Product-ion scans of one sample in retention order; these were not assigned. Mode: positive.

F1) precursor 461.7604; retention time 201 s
> 120.0777 100.0
> 110.0684 46.3
> 266.1545 39.2
> 129.0992 39.0
> 86.0945 28.0
> 207.1072 25.8
> 251.1453 16.5
> 379.2375 16.2
> 143.1138 14.9
> 166.0569 14.7
> 389.2272 12.9
> 114.0535 11.1
> 301.0610 10.3
> 187.1025 10.1
> 248.1420 9.4
> 223.1482 9.0
> 84.0797 9.0
> 130.0477 8.5
> 256.1610 8.2
> 148.0560 8.2
> 147.0717 8.0
> 121.0806 7.7

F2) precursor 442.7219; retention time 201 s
> 136.0715 100.0
> 129.0992 47.0
> 239.1438 30.2
> 253.1592 20.3
> 84.0786 16.2
> 86.0941 12.7
> 408.7062 11.9
> 225.1660 10.7
> 251.0978 10.7
> 112.0842 10.3
> 115.0821 9.1
> 216.1296 9.1
> 137.0766 9.0
> 419.2292 8.8
> 72.0787 8.6
> 387.2654 8.5
> 187.1017 8.3
> 102.0517 8.0
> 292.1583 7.9
> 185.0981 7.0
> 119.0460 7.0
> 110.0699 6.8

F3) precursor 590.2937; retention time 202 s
> 136.0721 100.0
> 129.0988 57.7
> 391.1887 54.7
> 226.1119 42.0
> 147.0398 34.2
> 518.2991 29.0
> 86.0944 27.5
> 253.1590 26.0
> 173.1232 24.9
> 476.2323 17.1
> 171.1449 16.5
> 432.1196 16.4
> 419.2352 15.6
> 276.1329 14.9
> 239.1420 14.8
> 476.7351 13.8
> 590.2906 12.9
> 408.7071 12.4
> 276.1614 12.1
> 102.0493 10.5
> 229.0954 10.5
> 198.1200 10.5

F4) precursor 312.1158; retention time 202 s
> 145.0245 100.0
> 177.0502 88.3
> 117.0305 23.9
> 149.0556 22.0
> 146.0277 9.0
> 178.0528 7.1
> 134.0320 5.2
> 89.0375 4.0
> 118.0323 2.4
> 150.0584 2.2

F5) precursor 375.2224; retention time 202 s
> 129.0988 100.0
> 136.0728 55.8
> 86.0961 29.0
> 146.0570 28.3
> 127.0857 22.8
> 141.0981 22.3
> 186.1173 22.0
> 120.0780 17.6
> 84.0786 17.4
> 273.1167 14.7
> 169.0930 13.3
> 137.0734 9.4
> 242.1829 9.4
> 152.0666 9.3
> 147.0395 9.1
> 130.0997 8.8
> 270.1745 7.9
> 224.1682 7.8
> 275.1330 6.6
> 358.1974 6.6
> 292.1575 6.5
> 98.0217 6.3

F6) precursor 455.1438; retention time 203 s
> 147.0404 100.0
> 293.0943 15.0
> 129.0989 14.8
> 148.0416 11.8
> 120.0779 11.2
> 84.0797 7.6
> 136.0720 7.3
> 110.0687 6.6
> 86.0946 6.4
> 119.0476 5.2
> 229.1144 5.1
> 111.0421 4.1
> 187.1047 3.7
> 294.1022 3.4
> 393.2119 2.9
> 237.1239 2.9
> 169.1306 2.6
> 175.1165 2.6
> 200.1364 2.5
> 91.0526 2.4
> 201.1198 2.3
> 157.1264 2.3

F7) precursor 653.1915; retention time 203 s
> 147.0403 100.0
> 293.0945 51.2
> 148.0422 11.5
> 294.0976 9.2
> 275.0843 9.2
> 199.0549 5.7
> 111.0419 3.7
> 157.1300 3.5
> 213.0848 2.7
> 169.0451 2.3
> 173.0541 2.0

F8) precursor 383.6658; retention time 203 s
> 110.0686 100.0
> 120.0778 42.5
> 227.0974 32.4
> 176.1141 20.6
> 247.1245 16.7
> 231.1189 16.0
> 129.1003 14.6
> 275.1182 14.2
> 84.0777 11.6
> 258.0909 11.4
> 155.0887 10.8
> 121.0808 9.2
> 103.0523 8.4
> 202.1077 7.7
> 147.0407 7.4
> 214.1037 7.3
> 223.1491 6.6
> 185.0802 6.5
> 259.1212 6.5
> 131.0422 6.4
> 143.0789 6.4
> 190.0467 6.3

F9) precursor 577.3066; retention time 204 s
> 129.0988 100.0
> 570.3098 71.1
> 185.1603 38.1
> 147.0726 34.2
> 130.0464 27.2
> 326.1646 23.8
> 358.1635 22.8
> 187.1029 22.5
> 571.3129 21.1
> 120.0776 19.6
> 84.0791 18.1
> 276.1640 17.9
> 86.0947 16.9
> 491.2494 16.8
> 207.1073 15.6
> 183.1443 14.2
> 341.1375 13.8
> 456.2706 13.6
> 215.0971 13.3
> 502.2852 13.1
> 302.1277 12.4
> 70.0645 11.4

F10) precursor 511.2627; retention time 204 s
> 129.0985 100.0
> 120.0772 47.4
> 358.1619 46.0
> 130.0466 40.1
> 84.0786 34.4
> 86.0946 33.9
> 341.1376 31.2
> 110.0682 30.1
> 201.1171 26.2
> 244.1208 21.9
> 326.1636 20.2
> 147.0724 19.8
> 455.2197 17.9
> 226.1142 17.5
> 276.1637 16.5
> 181.1281 15.7
> 147.0392 12.9
> 331.0758 12.8
> 491.2483 12.8
> 359.1607 12.3
> 183.1408 11.8
> 247.1222 11.8

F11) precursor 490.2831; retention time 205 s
> 226.1497 100.0
> 183.1445 90.5
> 328.2139 85.3
> 169.1292 63.6
> 197.1232 55.2
> 129.0987 55.1
> 189.0820 37.1
> 211.1382 29.3
> 126.0519 23.8
> 70.0644 20.7
> 296.1188 20.1
> 329.2177 19.9
> 171.0721 19.7
> 231.1641 17.3
> 331.0740 15.0
> 185.0883 13.7
> 120.0776 13.4
> 144.0633 12.9
> 394.2738 12.7
> 199.0663 12.6
> 456.3047 12.5
> 157.0928 11.9

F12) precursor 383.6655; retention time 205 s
> 110.0689 100.0
> 120.0775 38.6
> 231.1166 18.2
> 176.1138 17.3
> 227.0974 16.4
> 129.0981 14.7
> 247.1231 11.6
> 258.0897 10.9
> 166.0819 10.3
> 202.1024 9.7
> 98.0588 8.2
> 103.0495 7.6
> 143.0776 7.3
> 251.1445 7.0
> 249.0290 6.8
> 147.0435 6.7
> 136.0724 6.7
> 111.0710 6.5
> 275.1136 5.9
> 155.0873 5.8
> 366.1658 5.7
> 83.0573 5.2

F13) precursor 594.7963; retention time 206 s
> 287.0473 100.0
> 288.0504 16.0
> 486.2444 8.5
> 129.0986 8.0
> 594.7953 7.7
> 539.2429 6.8
> 120.0775 5.1
> 486.7454 4.0
> 450.2539 3.5
> 136.0717 3.1
> 70.0648 2.7
> 504.2776 2.5
> 84.0795 2.2
> 183.1456 2.2
> 289.0533 2.2
> 226.1115 2.2
> 376.1852 2.1
> 425.2036 2.1
> 487.2451 2.1
> 209.0878 2.1

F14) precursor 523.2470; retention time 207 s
> 120.0776 100.0
> 485.2055 70.2
> 136.0714 50.6
> 129.0982 47.0
> 372.1246 36.5
> 226.1122 31.3
> 221.0969 25.3
> 358.0549 23.6
> 486.2051 23.6
> 285.0966 23.3
> 110.0689 22.3
> 229.1100 21.8
> 86.0937 21.4
> 467.1923 21.1
> 193.1033 18.0
> 457.2079 16.8
> 233.1581 16.5
> 167.0295 15.5
> 308.1286 14.5
> 101.0691 14.3
> 354.1136 13.9
> 175.1146 13.8

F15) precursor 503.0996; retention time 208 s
> 167.0296 100.0
> 211.1643 61.4
> 193.1532 44.8
> 135.1130 38.6
> 147.0386 30.2
> 129.0994 21.6
> 175.1441 20.1
> 446.7254 15.8
> 110.0685 15.0
> 168.0324 13.8
> 109.0991 13.5
> 385.0348 12.8
> 237.0220 11.7
> 151.1445 10.5
> 219.0105 10.4
> 120.0762 9.8
> 240.9946 9.2
> 346.7089 9.1
> 201.1170 8.6
> 119.0832 7.9
> 136.0728 7.7
> 403.0460 7.1

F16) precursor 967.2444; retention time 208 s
> 293.0945 100.0
> 147.0401 68.0
> 167.0296 39.7
> 185.0396 35.7
> 294.0981 16.0
> 275.0842 9.9
> 148.0432 6.6
> 317.0568 4.4
> 213.0843 4.0
> 257.0737 3.5
> 455.1433 3.4
> 231.0950 3.1
> 111.0409 3.0
> 295.1014 3.0
> 169.0436 2.8
> 168.0327 2.7
> 186.0421 2.7
> 165.0504 2.3
> 141.0510 2.2

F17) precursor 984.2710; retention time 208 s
> 293.0945 100.0
> 147.0399 56.2
> 185.0395 22.3
> 167.0295 22.0
> 275.0847 21.5
> 294.0977 16.7
> 535.0907 6.8
> 148.0433 4.6
> 276.0876 4.4
> 257.0744 2.8
> 231.0936 2.7
> 455.1441 2.5
> 213.0851 2.5
> 186.0428 2.4
> 295.0982 2.1

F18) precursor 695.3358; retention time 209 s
> 326.1615 100.0
> 230.0702 90.3
> 183.1446 67.4
> 129.0985 61.5
> 580.8042 51.7
> 147.0729 42.8
> 325.1303 41.2
> 207.0597 40.2
> 327.1215 39.5
> 307.1215 26.2
> 581.3037 24.9
> 327.1631 24.5
> 130.0454 21.8
> 185.0500 21.1
> 191.0747 20.3
> 246.1379 20.2
> 211.1365 19.8
> 120.0777 17.1
> 276.1620 15.2
> 310.0936 15.2
> 502.2916 14.3
> 302.1272 14.2

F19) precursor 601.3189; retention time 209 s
> 129.0988 100.0
> 147.0717 23.6
> 136.0723 22.0
> 185.1229 18.0
> 321.1697 17.3
> 598.3431 17.3
> 183.1423 17.2
> 86.0947 16.8
> 130.0467 16.4
> 293.1761 16.3
> 157.1300 16.0
> 326.1629 15.7
> 358.1662 15.5
> 110.0674 14.1
> 211.1368 13.6
> 169.0925 13.0
> 207.1069 12.5
> 130.1019 12.1
> 200.1363 12.0
> 141.0997 11.5
> 187.1006 11.3
> 590.3185 10.4

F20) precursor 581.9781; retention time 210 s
> 129.0989 100.0
> 570.3097 72.1
> 185.1601 37.7
> 147.0726 34.6
> 201.1186 27.4
> 130.0464 26.1
> 86.0950 25.5
> 326.1640 25.0
> 358.1634 23.3
> 571.3122 21.7
> 276.1641 19.4
> 491.2489 18.3
> 120.0776 16.6
> 84.0792 16.0
> 229.1126 15.3
> 502.2859 14.6
> 341.1377 14.2
> 207.1073 14.1
> 298.1318 13.8
> 456.2706 13.2
> 183.1443 12.4
> 213.1543 11.5

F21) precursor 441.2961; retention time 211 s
> 185.1601 100.0
> 213.1542 59.0
> 116.0676 38.4
> 86.0947 27.3
> 229.1485 26.7
> 186.1630 12.4
> 214.1564 7.4
> 230.1514 3.6
> 72.0799 3.1
> 326.2347 2.3
> 117.0706 2.0

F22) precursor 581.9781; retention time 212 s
> 129.0990 100.0
> 570.3102 59.8
> 185.1601 34.1
> 147.0730 32.6
> 86.0949 27.6
> 130.0465 27.1
> 201.1180 26.1
> 326.1635 24.4
> 358.1635 21.4
> 120.0776 18.4
> 571.3120 17.9
> 276.1628 17.1
> 84.0790 16.2
> 491.2486 15.7
> 207.1076 15.0
> 229.1127 15.0
> 298.1315 13.8
> 502.2852 12.7
> 183.1447 12.6
> 341.1390 12.3
> 316.1425 11.6
> 456.2703 11.5

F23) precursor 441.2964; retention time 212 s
> 185.1603 100.0
> 213.1544 57.6
> 116.0678 41.4
> 86.0948 29.0
> 229.1487 28.0
> 186.1630 10.8
> 214.1573 7.0
> 72.0800 4.8
> 230.1521 3.6
> 326.2344 2.5
> 117.0702 2.4

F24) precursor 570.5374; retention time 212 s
> 136.0719 100.0
> 201.1181 36.8
> 183.1080 17.1
> 137.0756 9.4
> 129.0996 7.5
> 119.0459 7.3
> 133.0563 6.9
> 86.0943 6.7
> 102.0528 6.7
> 147.1082 6.4
> 350.2103 6.1
> 156.0984 4.9
> 251.0977 4.7
> 84.0429 4.5
> 130.0816 4.5
> 202.1202 4.1
> 244.0849 4.1
> 138.0849 4.0
> 183.1443 3.9
> 227.0597 3.8
> 84.0788 3.6
> 181.0574 3.5

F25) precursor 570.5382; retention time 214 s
> 136.0721 100.0
> 201.1181 44.2
> 446.7233 35.1
> 183.1082 20.8
> 120.0777 16.7
> 447.2256 16.5
> 129.0979 13.8
> 346.7057 11.1
> 470.2597 10.2
> 489.2675 8.8
> 137.0751 8.8
> 503.2616 8.2
> 147.1082 8.2
> 86.0938 8.1
> 133.0569 8.1
> 202.1196 7.6
> 110.0690 7.5
> 147.0400 7.2
> 102.0521 6.3
> 360.7039 5.4
> 130.0832 5.4
> 156.0979 5.3

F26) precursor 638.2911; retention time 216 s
> 222.1069 100.0
> 474.2484 97.5
> 456.2379 97.1
> 293.1786 94.6
> 638.2903 43.3
> 457.2329 35.8
> 475.2511 28.3
> 294.1821 18.5
> 223.1098 13.7
> 236.1221 8.8
> 458.2307 7.6
> 476.2563 4.7
> 165.0502 3.9
> 123.0404 3.1
> 147.0411 2.0

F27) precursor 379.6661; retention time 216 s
> 110.0686 100.0
> 231.1215 21.9
> 120.0772 18.3
> 247.1228 15.0
> 275.1186 14.8
> 176.1118 13.0
> 258.0914 11.8
> 129.0995 10.1
> 123.1134 9.2
> 147.1136 8.2
> 102.0520 7.7
> 223.1524 7.7
> 104.0483 7.4
> 146.0578 7.4
> 202.1040 7.1
> 231.0872 6.8
> 84.0413 6.4
> 167.0799 6.3
> 213.0842 6.0
> 93.0428 5.9
> 111.0741 5.7
> 147.0432 5.1

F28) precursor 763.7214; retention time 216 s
> 446.7260 100.0
> 447.2278 53.2
> 136.0726 33.8
> 147.0409 28.4
> 503.2667 24.2
> 489.2723 21.0
> 763.7181 18.2
> 610.3255 18.1
> 129.1002 16.2
> 503.7618 13.9
> 86.0957 13.5
> 489.7672 12.7
> 447.7264 12.6
> 520.7928 12.1
> 346.7063 11.7
> 360.7022 11.0
> 610.8303 10.7
> 559.8054 9.5
> 449.2270 9.0
> 201.1169 8.6
> 627.3663 8.1
> 560.3054 8.1

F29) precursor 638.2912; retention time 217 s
> 222.1068 100.0
> 456.2386 85.3
> 474.2488 82.3
> 293.1789 80.8
> 457.2331 33.0
> 638.2921 30.5
> 475.2509 22.0
> 294.1825 14.6
> 223.1105 13.2
> 236.1228 10.4
> 458.2319 5.9
> 123.0405 4.6
> 476.2549 3.8
> 165.0501 3.5
> 310.2045 3.0
> 221.1237 2.8

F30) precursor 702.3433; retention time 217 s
> 326.1616 100.0
> 230.0712 88.0
> 183.1452 77.4
> 147.0724 66.5
> 129.0998 63.7
> 587.8124 55.2
> 130.0478 39.0
> 327.1197 38.2
> 344.1538 37.0
> 588.3162 31.8
> 211.1409 29.1
> 502.2920 28.0
> 588.8123 26.1
> 187.1398 25.3
> 246.1374 25.0
> 491.2508 24.3
> 579.7775 23.8
> 398.6997 23.4
> 362.1627 22.5
> 233.1217 22.4
> 229.1160 21.8
> 316.1421 21.7

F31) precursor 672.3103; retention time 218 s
> 360.1829 100.0
> 147.0734 52.8
> 263.1309 47.7
> 136.0722 42.4
> 147.0397 41.3
> 227.0977 35.2
> 317.0609 35.1
> 130.0458 34.9
> 86.0953 29.4
> 200.1003 29.1
> 211.1371 27.8
> 129.0977 27.5
> 226.1142 25.9
> 213.1555 23.8
> 299.1632 23.1
> 361.1893 22.7
> 185.1590 22.4
> 373.1785 21.9
> 271.1689 21.0
> 200.1357 20.3
> 183.1435 19.9
> 264.1342 19.7

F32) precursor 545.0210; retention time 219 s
> 190.0500 100.0
> 129.0989 80.8
> 120.0782 53.5
> 86.0947 53.0
> 110.0689 33.2
> 84.0792 27.1
> 98.0575 22.4
> 147.1105 22.3
> 186.0834 21.9
> 299.1644 21.3
> 167.0887 19.9
> 246.1746 17.8
> 171.0725 17.1
> 424.2092 16.1
> 228.0934 15.0
> 130.0827 14.5
> 216.1306 13.6
> 303.1330 13.5
> 197.1240 12.9
> 211.1426 12.8
> 136.0727 12.6
> 368.1132 12.4

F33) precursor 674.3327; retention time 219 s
> 360.1848 100.0
> 147.0729 84.7
> 200.0983 53.0
> 130.0468 50.0
> 263.1322 38.5
> 299.1652 35.2
> 86.0946 32.9
> 260.1533 31.9
> 271.1709 30.9
> 136.0730 27.5
> 671.3607 26.3
> 361.1854 24.8
> 343.1521 23.4
> 200.1347 22.9
> 129.0993 20.0
> 228.1292 19.4
> 129.0628 19.0
> 183.1448 18.9
> 143.1133 17.6
> 462.2250 15.9
> 461.2289 15.5
> 211.1390 15.2

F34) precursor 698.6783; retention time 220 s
> 633.3564 100.0
> 129.0985 62.4
> 634.3566 39.5
> 317.1802 29.7
> 86.0952 22.1
> 157.0945 20.8
> 338.1733 17.7
> 136.0740 17.4
> 185.1253 16.6
> 147.0394 15.5
> 187.1391 14.8
> 317.6835 14.2
> 216.0932 13.8
> 120.0773 13.7
> 110.0680 13.4
> 630.2746 12.6
> 629.7776 12.1
> 177.0509 10.9
> 157.1325 10.1
> 635.3619 10.0
> 536.3087 9.9
> 271.1351 9.7

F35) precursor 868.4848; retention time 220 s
> 868.4853 100.0

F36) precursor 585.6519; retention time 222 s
> 129.0997 100.0
> 217.0790 87.5
> 189.0828 52.1
> 201.1179 44.9
> 185.1620 41.9
> 171.0720 39.0
> 120.0781 37.3
> 330.1598 35.2
> 136.0717 32.9
> 86.0949 32.3
> 213.1544 25.2
> 427.2239 24.3
> 84.0806 19.9
> 245.1819 18.9
> 129.0625 18.7
> 547.3001 17.3
> 292.1608 16.3
> 229.1141 16.0
> 572.2679 15.1
> 316.1575 14.8
> 493.2334 12.3
> 373.2790 11.9

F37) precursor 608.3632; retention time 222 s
> 156.0733 100.0
> 227.1348 68.5
> 608.3626 61.3
> 269.1554 59.5
> 340.2175 38.7
> 86.0949 35.7
> 110.0691 23.8
> 312.2224 15.1
> 129.1000 12.9
> 228.1374 12.6
> 157.0754 8.0
> 341.2216 7.6
> 382.2381 6.5
> 251.1465 5.8
> 270.1574 5.8
> 453.2989 5.4
> 136.0744 5.4
> 313.2269 5.0
> 200.1376 4.6
> 199.1408 4.4
> 87.0987 4.4
> 185.1658 4.2

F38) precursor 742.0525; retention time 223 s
> 472.2798 100.0
> 473.2800 31.2
> 742.0511 26.9
> 129.0984 15.1
> 371.1489 14.1
> 704.3572 13.9
> 704.0229 12.0
> 300.1147 11.4
> 169.1298 9.8
> 197.1241 8.8
> 183.1469 8.6
> 211.1401 8.5
> 86.0944 8.0
> 472.1935 7.3
> 585.2762 7.3
> 704.6898 7.3
> 425.2306 7.0
> 185.0861 7.0
> 254.1544 6.3
> 215.1353 5.9
> 454.1812 5.9
> 740.4379 5.6

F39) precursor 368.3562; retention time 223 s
> 100.1100 100.0
> 368.3573 74.0
> 126.1244 10.9
> 264.2279 7.7
> 207.0588 7.7
> 323.3027 6.5
> 278.2451 5.9
> 366.3394 5.4
> 101.1127 4.9
> 175.0324 3.6

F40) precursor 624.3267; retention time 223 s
> 622.0168 100.0
> 539.9960 11.1
> 477.9799 4.5
> 558.0059 4.5
> 166.0827 2.8
> 475.9847 2.6
> 393.9625 2.6
> 120.0783 2.3
> 253.1136 2.2
> 455.9788 2.0

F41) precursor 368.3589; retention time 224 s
> 100.1102 100.0
> 368.3573 56.1
> 131.0459 16.6
> 278.2420 10.6
> 101.1147 9.1
> 126.1237 8.7
> 163.0720 8.1
> 103.0520 6.8
> 323.2992 6.3
> 188.0674 6.0
> 120.0799 5.6
> 366.3424 5.6
> 110.0663 4.7

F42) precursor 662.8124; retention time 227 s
> 263.1347 100.0
> 173.1256 40.4
> 264.1371 17.2
> 201.1200 10.5
> 129.1003 8.5
> 602.2316 6.3
> 359.1118 6.1
> 230.0735 6.0
> 70.0645 5.4
> 430.1842 4.2
> 120.0795 4.2
> 174.1287 4.1
> 559.2291 3.3
> 86.0956 3.2
> 373.1646 3.1
> 84.0805 3.1
> 584.2268 2.5
> 128.1054 2.2
> 240.1294 2.1
> 488.1957 2.1
> 244.1254 2.1

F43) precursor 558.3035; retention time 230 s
> 199.1659 100.0
> 181.1560 75.0
> 163.1459 63.2
> 145.0476 52.0
> 127.0372 24.1
> 85.0281 23.1
> 163.0580 15.3
> 182.1603 11.7
> 200.1696 11.3
> 97.0268 7.9
> 120.0780 7.7
> 263.1360 6.9
> 139.1082 6.7
> 164.1488 6.2
> 121.0989 5.6
> 109.0267 5.6
> 107.0826 5.3
> 129.0965 5.2
> 97.0995 4.5
> 157.1194 4.4
> 125.0930 4.3
> 146.0513 4.1

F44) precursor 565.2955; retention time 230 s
> 563.2591 100.0
> 263.1351 12.8
> 129.1001 8.8
> 365.1021 6.6
> 120.0793 6.6
> 563.3489 3.3
> 264.1364 3.1
> 86.0969 3.0
> 562.3447 2.9
> 305.0847 2.5
> 136.0713 2.5
> 200.1428 2.4
> 110.0700 2.4
> 173.1240 2.4
> 470.3008 2.3
> 253.1631 2.3
> 70.0658 2.0

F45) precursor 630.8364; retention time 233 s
> 253.1155 100.0
> 166.0845 89.9
> 129.1002 76.2
> 86.0952 60.4
> 120.0782 51.3
> 326.1672 49.9
> 570.3160 48.6
> 185.1614 46.2
> 201.1209 36.6
> 448.2407 32.4
> 213.1577 25.1
> 571.3175 23.9
> 358.1709 20.0
> 456.2767 19.7
> 207.1122 19.2
> 211.1428 16.1
> 229.1191 16.1
> 440.2076 15.9
> 341.1431 15.5
> 254.1178 14.4
> 136.0721 14.0
> 167.0850 13.2

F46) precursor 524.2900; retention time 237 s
> 398.3366 100.0
> 399.3413 32.6
> 85.0287 11.6
> 383.3298 11.3
> 86.0948 10.4
> 120.0791 10.3
> 129.1002 9.2
> 129.0516 8.5
> 136.0732 7.8
> 400.3513 6.2
> 147.0637 5.3
> 110.0695 4.5
> 401.3406 4.4
> 173.1263 4.2

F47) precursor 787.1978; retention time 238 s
> 333.0563 100.0
> 147.0424 85.1
> 293.0980 34.1
> 334.0595 21.0
> 148.0444 9.9
> 275.0879 5.3
> 129.1011 4.5
> 294.0995 4.4
> 136.0738 4.2
> 213.0874 4.2
> 159.0770 3.8
> 317.0652 3.8
> 263.1325 3.7
> 335.0605 3.7
> 120.0801 3.6
> 187.0704 3.0
> 83.0484 2.9
> 231.0981 2.6
> 111.0425 2.5
> 173.0577 2.4
> 129.0559 2.4
> 183.1465 2.1

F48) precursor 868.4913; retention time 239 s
> 866.4775 100.0
> 868.4911 65.2

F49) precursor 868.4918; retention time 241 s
> 868.4928 100.0
> 866.4756 12.9

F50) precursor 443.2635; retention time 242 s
> 398.3362 100.0
> 399.3394 31.0
> 85.0274 4.6
> 400.3424 4.1
> 129.0527 3.6
> 396.3206 2.1

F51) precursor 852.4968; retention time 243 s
> 852.4979 100.0
> 850.4814 18.2

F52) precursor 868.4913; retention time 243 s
> 868.4917 100.0
> 866.4755 0.8

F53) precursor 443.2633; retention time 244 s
> 398.3355 100.0
> 399.3394 34.6
> 85.0274 6.4
> 129.0533 6.2
> 400.3468 4.4

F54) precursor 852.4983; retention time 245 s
> 852.4986 100.0
> 850.4819 1.4

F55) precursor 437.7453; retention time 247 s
> 398.3375 100.0
> 399.3406 29.3
> 129.0535 8.0
> 98.0945 5.8
> 147.0625 5.6
> 85.0270 5.1
> 437.7518 4.6
> 400.3480 3.4
> 71.0510 3.3
> 129.1005 3.2
> 183.1729 2.5
> 139.1128 2.3

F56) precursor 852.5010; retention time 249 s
> 852.5006 100.0
> 850.4853 2.7

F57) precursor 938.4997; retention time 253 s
> 938.4992 100.0
> 894.5123 4.8
> 895.5142 2.4
> 218.1480 0.8
> 896.5214 0.6
> 189.0738 0.6
> 129.0996 0.6
> 936.4760 0.5

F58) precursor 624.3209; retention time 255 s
> 622.0224 100.0
> 540.0003 10.1
> 477.9854 4.3
> 558.0117 3.4
> 173.1263 3.3
> 475.9888 2.1
> 393.9671 2.1

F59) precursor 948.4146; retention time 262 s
> 205.0959 100.0
> 188.0688 60.7
> 302.1482 54.0
> 373.1826 52.2
> 560.2444 48.9
> 285.1218 42.6
> 257.1266 41.2
> 276.1331 24.5
> 136.0744 21.9
> 561.2481 19.8
> 328.1628 18.1
> 159.0903 17.8
> 948.4193 17.2
> 120.0805 16.3
> 229.1315 15.9
> 303.1476 13.5
> 342.1419 13.0
> 374.1864 12.0
> 489.2108 11.8
> 516.2557 11.7
> 356.1558 11.2
> 314.1485 11.0

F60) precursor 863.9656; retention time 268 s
> 116.0688 100.0
> 217.1300 83.0
> 213.1647 79.3
> 86.0964 74.6
> 187.1419 63.5
> 136.0741 42.1
> 129.0532 36.5
> 147.0623 34.5
> 251.1788 33.7
> 187.1096 33.3
> 413.3054 31.7

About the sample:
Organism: Solanum tuberosum
Acquired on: maXis
Preparation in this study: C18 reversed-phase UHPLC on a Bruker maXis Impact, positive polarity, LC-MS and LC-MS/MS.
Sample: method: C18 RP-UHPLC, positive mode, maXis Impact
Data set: Food potato 2018
Keywords: Food, potato
